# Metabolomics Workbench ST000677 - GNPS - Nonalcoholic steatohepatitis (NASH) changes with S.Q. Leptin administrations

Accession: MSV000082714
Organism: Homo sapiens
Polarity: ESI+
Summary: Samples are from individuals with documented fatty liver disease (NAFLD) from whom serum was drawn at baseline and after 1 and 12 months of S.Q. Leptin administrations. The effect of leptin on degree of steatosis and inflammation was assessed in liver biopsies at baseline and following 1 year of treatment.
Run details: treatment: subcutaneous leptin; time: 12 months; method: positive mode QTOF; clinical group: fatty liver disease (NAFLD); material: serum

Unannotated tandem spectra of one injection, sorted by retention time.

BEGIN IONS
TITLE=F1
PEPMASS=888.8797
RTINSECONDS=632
263.2371 6
265.2514 4
327.2896 3
339.2899 4
563.5021 5
575.5021 29
577.5178 10
587.5017 10
589.5160 100
591.5310 82
601.5161 82
603.5317 63
615.5332 38
617.5483 7
629.5463 4
853.7614 6
871.7731 35
885.9625 6
END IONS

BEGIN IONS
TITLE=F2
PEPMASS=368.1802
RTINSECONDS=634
88.1132 100
89.1155 36
94.0708 8
105.0673 5
109.1011 5
113.0652 11
143.0871 6
146.1037 4
147.1154 4
159.1154 13
177.1644 5
189.1643 10
199.9642 7
227.1741 5
228.1814 5
241.1893 8
242.1917 29
260.2410 17
END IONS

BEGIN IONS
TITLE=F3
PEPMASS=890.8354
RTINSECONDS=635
575.4994 91
576.5046 12
577.5129 20
589.5099 30
590.5174 65
591.5245 100
592.5363 54
593.5404 98
601.5174 15
602.5179 53
603.5237 64
604.5342 19
605.5390 22
616.5358 17
617.5434 75
619.5630 17
872.8661 11
873.7787 29
END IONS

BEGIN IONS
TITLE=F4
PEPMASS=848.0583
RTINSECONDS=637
547.4743 30
548.5143 26
549.4761 56
549.4940 11
550.4448 11
550.4893 100
550.5138 11
551.5008 57
574.4904 40
574.5203 23
575.4683 23
575.5061 74
576.5014 50
577.5288 48
601.5385 20
602.5245 78
830.7689 28
848.0639 14
END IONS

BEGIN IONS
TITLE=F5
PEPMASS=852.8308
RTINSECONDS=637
550.4877 4
551.5005 21
552.5044 54
553.5080 55
577.5170 25
578.5198 87
579.5232 100
580.5384 2
581.5405 2
607.5571 2
835.7665 3
END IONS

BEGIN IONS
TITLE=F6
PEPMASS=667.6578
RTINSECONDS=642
135.1163 3
147.1163 5
149.1318 2
161.1320 5
162.1351 2
175.1474 3
189.1629 2
203.1786 2
215.1783 2
233.2253 3
243.2099 4
244.2132 3
257.2255 2
259.2415 3
287.2721 3
288.2753 2
369.3498 84
370.3535 100
END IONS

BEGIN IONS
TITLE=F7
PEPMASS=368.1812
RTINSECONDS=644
81.0711 3
88.1125 100
89.1156 45
90.1174 5
131.0893 4
135.1185 5
147.1060 4
147.1180 2
149.1372 3
161.1284 2
216.1861 3
243.2084 4
247.2442 4
323.3085 3
351.2288 8
368.1767 5
END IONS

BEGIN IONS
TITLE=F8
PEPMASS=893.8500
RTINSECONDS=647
59.0624 9
564.5016 4
577.5169 54
578.5182 100
579.5248 5
580.5231 5
591.5282 6
592.5361 13
593.5436 46
594.5486 74
604.5396 4
605.5377 9
606.5457 6
619.5549 48
620.5658 90
828.6635 7
858.7086 7
890.9759 6
END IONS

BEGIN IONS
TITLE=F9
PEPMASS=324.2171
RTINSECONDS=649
86.1005 6
88.1110 2
149.0243 66
205.0838 33
279.1567 44
279.1806 8
324.2155 100
END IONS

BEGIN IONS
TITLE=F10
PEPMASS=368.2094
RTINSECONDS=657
81.0728 6
88.1144 100
89.1157 49
90.1175 2
101.0610 7
102.1260 10
145.0982 7
161.1331 21
175.1499 8
259.2383 6
322.2992 9
END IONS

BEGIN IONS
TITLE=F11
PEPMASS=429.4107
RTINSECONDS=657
121.1034 5
135.1141 6
149.1337 5
161.1390 9
163.1456 7
165.0968 6
177.1655 6
203.1822 10
243.2045 5
257.2293 5
259.2374 10
369.3507 100
370.3375 7
370.3565 5
371.3693 12
387.3461 6
387.3662 5
429.4050 55
END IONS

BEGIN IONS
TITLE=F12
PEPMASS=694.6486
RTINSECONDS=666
369.3512 33
370.3511 4
407.2542 3
579.5298 100
579.5901 2
694.6457 19
END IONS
